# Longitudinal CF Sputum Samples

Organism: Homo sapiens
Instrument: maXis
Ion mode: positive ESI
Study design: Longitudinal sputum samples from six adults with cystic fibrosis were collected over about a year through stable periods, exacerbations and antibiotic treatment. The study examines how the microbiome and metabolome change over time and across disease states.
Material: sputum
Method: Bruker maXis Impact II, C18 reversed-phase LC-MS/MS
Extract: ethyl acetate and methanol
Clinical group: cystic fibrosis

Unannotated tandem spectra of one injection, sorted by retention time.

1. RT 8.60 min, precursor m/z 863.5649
95.082 7
184.074 66
185.078 8
275.122 5
602.524 6
603.535 100
604.535 47
605.554 32
606.547 12
859.735 6

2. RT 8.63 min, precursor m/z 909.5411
184.072 97
185.079 10
283.017 100
627.528 17
628.541 11
629.539 33
649.523 12
653.542 15
906.733 13
909.536 26

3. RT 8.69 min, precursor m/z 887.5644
175.148 9
184.073 56
283.015 31
341.306 77
627.532 100
628.536 53
629.547 37
630.544 27
781.418 8
885.556 14

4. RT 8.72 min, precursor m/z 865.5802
124.997 10
184.072 95
267.265 11
341.298 14
389.306 11
603.534 100
604.538 36
605.553 61
606.551 14
862.630 15

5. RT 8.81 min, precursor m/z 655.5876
138.051 16
193.082 6
217.193 5
268.123 5
283.010 8
321.243 5
339.285 100
340.290 18
465.193 5
509.199 5

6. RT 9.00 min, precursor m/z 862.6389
184.072 100
185.076 10
186.076 5
603.532 29
604.545 9
605.542 15
606.546 5
800.528 6
858.607 6
862.642 10

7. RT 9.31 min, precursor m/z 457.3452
86.104 12
87.023 9
98.104 10
116.056 29
140.108 9
172.078 22
298.253 100
299.258 13
354.341 12
411.344 9

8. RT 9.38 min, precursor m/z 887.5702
184.071 100
277.215 6
283.017 14
341.305 20
627.535 10
629.553 16
630.568 11
770.596 12
884.726 7
885.737 5

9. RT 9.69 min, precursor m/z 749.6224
184.072 100
185.075 11
361.272 8
605.549 28
606.553 16
607.553 3
746.601 4

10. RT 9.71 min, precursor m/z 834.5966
184.073 100
236.236 13
264.268 20
265.269 5
474.471 9
492.478 40
493.481 16
816.580 10
817.583 4
834.596 6

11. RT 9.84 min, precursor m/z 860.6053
184.072 100
185.075 9
262.251 53
263.254 10
500.479 6
518.488 44
519.497 16
842.598 7
843.585 5
856.711 8

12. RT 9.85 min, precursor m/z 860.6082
184.073 100
185.075 12
262.251 69
263.255 15
280.261 12
500.479 18
518.493 79
519.498 33
842.598 12
856.718 12

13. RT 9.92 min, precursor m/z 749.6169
184.072 100
185.075 9
186.078 5
265.250 3
361.272 11
605.547 28
606.549 17
607.555 6

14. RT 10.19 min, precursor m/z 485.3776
116.051 15
140.111 15
172.075 9
268.303 27
309.259 16
326.289 100
336.363 17
382.369 13
468.344 13
485.379 13

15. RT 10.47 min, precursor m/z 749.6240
184.072 100
185.075 9
307.300 4
361.272 39
392.293 9
605.547 47
606.552 29
607.561 4
611.544 5
746.599 4

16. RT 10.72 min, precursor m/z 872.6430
184.074 100
264.265 9
686.584 5
689.568 5
747.477 5
809.657 5
813.592 8
814.565 6
870.652 11
872.647 8

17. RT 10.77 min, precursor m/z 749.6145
184.072 100
185.075 11
203.180 5
361.274 45
362.277 9
392.293 12
605.550 38
606.547 19
607.557 6
611.535 6

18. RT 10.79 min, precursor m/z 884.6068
165.085 4
184.074 19
283.164 3
305.990 7
502.461 4
803.559 4
881.703 8
882.732 6
884.604 100

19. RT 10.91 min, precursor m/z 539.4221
116.051 14
132.097 17
283.287 20
299.313 14
322.343 17
323.337 13
380.336 100
436.421 15
537.567 11
539.423 53

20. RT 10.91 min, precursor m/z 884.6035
151.031 2
184.072 25
185.076 6
391.263 3
502.409 2
547.461 2
563.368 2
573.543 3
881.704 3
884.605 100

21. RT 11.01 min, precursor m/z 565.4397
86.096 9
181.108 9
252.270 9
264.268 100
265.273 23
282.277 24
283.279 8
348.360 11
406.353 50
565.441 32

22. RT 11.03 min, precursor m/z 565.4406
252.268 18
264.267 100
265.269 22
282.279 28
323.151 13
331.326 8
348.364 17
406.350 38
462.429 21
523.326 9

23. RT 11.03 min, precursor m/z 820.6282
146.981 7
184.073 100
185.077 8
759.528 9
760.534 8
761.513 3
816.581 4
818.610 12
820.627 15

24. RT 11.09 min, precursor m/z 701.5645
184.072 100
252.266 7
264.268 78
265.272 21
282.279 13
337.275 9
339.289 24
340.290 8
364.262 7
520.509 11

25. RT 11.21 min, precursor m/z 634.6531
109.100 6
242.286 6
262.253 6
268.298 100
269.301 29
286.279 11
286.316 9
291.216 5
616.637 21
634.648 5

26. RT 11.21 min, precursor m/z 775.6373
164.010 4
184.072 100
185.075 11
361.270 4
387.291 4
597.476 3
633.525 4
731.507 6
732.503 5
775.629 4

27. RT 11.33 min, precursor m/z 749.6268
164.007 12
184.072 100
185.075 8
361.273 49
392.292 18
605.546 21
606.552 14
703.461 8
709.380 18
711.380 9

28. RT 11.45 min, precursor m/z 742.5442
120.963 4
164.008 6
184.073 100
185.076 10
601.523 9
602.524 6
603.531 17
604.549 3
605.548 10
703.461 3

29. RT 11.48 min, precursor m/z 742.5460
184.072 100
185.076 6
337.271 4
463.219 3
601.518 16
603.532 13
604.540 8
605.551 19
703.466 4

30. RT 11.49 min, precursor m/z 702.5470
184.072 100
185.076 6
279.266 4
308.299 4
337.274 7
339.288 40
340.294 11
364.261 8
561.525 4
563.530 3

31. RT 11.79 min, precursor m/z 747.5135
184.073 100
184.097 11
361.273 16
362.276 11
605.548 20
606.544 14
610.522 9
704.465 10
744.597 11
747.515 23

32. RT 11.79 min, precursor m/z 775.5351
145.999 11
164.007 11
184.073 100
185.073 12
186.078 11
361.271 19
387.289 17
389.303 9
633.512 12
731.492 26

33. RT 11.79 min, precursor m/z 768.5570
87.098 8
120.967 9
163.145 6
164.034 7
184.073 100
194.999 7
561.556 5
627.535 6
709.511 13
725.512 5

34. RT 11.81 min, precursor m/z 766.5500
164.004 13
184.072 100
185.077 10
186.080 6
361.276 3
443.262 5
563.537 3
626.530 6
627.541 3
764.518 3

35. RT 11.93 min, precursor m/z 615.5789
104.109 9
111.077 7
143.067 6
143.088 7
237.186 8
308.259 7
335.345 7
459.306 12
547.480 14
615.580 100

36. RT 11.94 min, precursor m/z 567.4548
172.081 10
282.277 12
310.314 22
350.380 18
351.380 12
408.366 100
409.372 35
419.329 10
464.447 14
567.456 56

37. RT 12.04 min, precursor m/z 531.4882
154.023 7
165.173 7
213.105 6
219.133 5
227.213 7
276.055 9
277.178 5
283.270 5
529.312 6
531.484 100

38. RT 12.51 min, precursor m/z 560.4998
165.090 5
183.061 5
311.294 5
313.160 5
388.268 5
426.245 5
437.292 5
505.389 5
560.503 100

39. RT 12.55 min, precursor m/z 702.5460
95.083 5
153.128 6
184.070 100
266.284 9
338.277 6
339.293 51
340.287 16
364.277 6
365.265 6
563.541 6

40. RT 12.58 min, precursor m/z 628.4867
181.078 6
195.107 7
264.271 16
303.239 9
306.250 7
310.162 7
375.181 6
560.503 100
561.503 45
571.502 8

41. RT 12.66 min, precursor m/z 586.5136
96.091 8
161.125 6
177.174 6
220.955 6
239.126 6
252.260 7
282.293 5
459.320 6
584.327 7
586.519 100

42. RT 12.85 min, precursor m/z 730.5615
146.980 4
184.071 100
185.073 6
307.300 4
337.274 13
339.286 47
340.292 7
392.290 10
587.551 7
589.564 4

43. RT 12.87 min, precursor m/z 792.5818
146.979 6
167.979 5
184.072 100
185.074 14
589.552 6
605.568 4
655.558 4
735.526 16
737.533 9
788.604 5

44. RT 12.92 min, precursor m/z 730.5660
184.072 100
185.080 3
308.292 3
337.268 12
338.273 7
339.290 34
340.297 5
392.285 5
590.551 3
591.543 3

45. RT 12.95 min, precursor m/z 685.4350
164.080 3
197.073 2
263.126 3
297.133 2
497.283 7
664.445 3
666.490 2
683.426 3
683.632 4
685.436 100

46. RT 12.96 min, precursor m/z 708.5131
184.072 100
439.208 16
495.260 35
551.326 79
552.325 15
607.390 70
608.391 24
663.451 59
664.452 19
664.503 11

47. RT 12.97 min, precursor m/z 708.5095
184.072 61
495.264 57
496.269 27
551.328 87
552.333 42
607.391 100
608.405 27
609.405 13
663.451 62
664.458 52

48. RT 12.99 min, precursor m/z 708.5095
184.072 36
495.263 74
496.268 14
551.328 94
552.330 40
607.389 100
608.395 34
609.395 16
663.450 69
664.457 30

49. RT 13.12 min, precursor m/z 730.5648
184.072 100
307.295 5
337.272 12
339.288 31
340.295 6
392.293 5

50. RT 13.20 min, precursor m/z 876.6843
146.980 4
184.072 100
673.672 4
815.603 5
817.601 14
818.611 14
819.624 11
820.613 5
874.682 6
876.685 54

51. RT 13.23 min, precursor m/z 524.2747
120.963 24
123.116 8
184.071 100
185.077 14
185.990 8
361.276 14
363.291 12
383.251 9
481.239 9
524.279 11

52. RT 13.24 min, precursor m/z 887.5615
184.072 50
283.017 100
341.310 25
603.532 15
627.531 66
628.539 36
629.549 51
630.545 11
885.533 17
887.561 26

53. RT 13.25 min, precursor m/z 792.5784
184.072 100
185.074 9
186.075 5
603.533 6
604.536 5
605.550 33
606.554 15
731.500 5
735.533 9
737.544 7

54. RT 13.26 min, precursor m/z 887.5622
184.071 77
283.019 100
341.303 45
625.516 17
627.532 79
628.535 33
629.548 66
630.562 18
885.537 19
887.555 19

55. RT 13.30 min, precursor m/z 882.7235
184.072 100
185.073 12
283.019 19
603.532 38
604.553 15
605.546 25
606.552 12
627.538 19
880.711 7
882.730 7
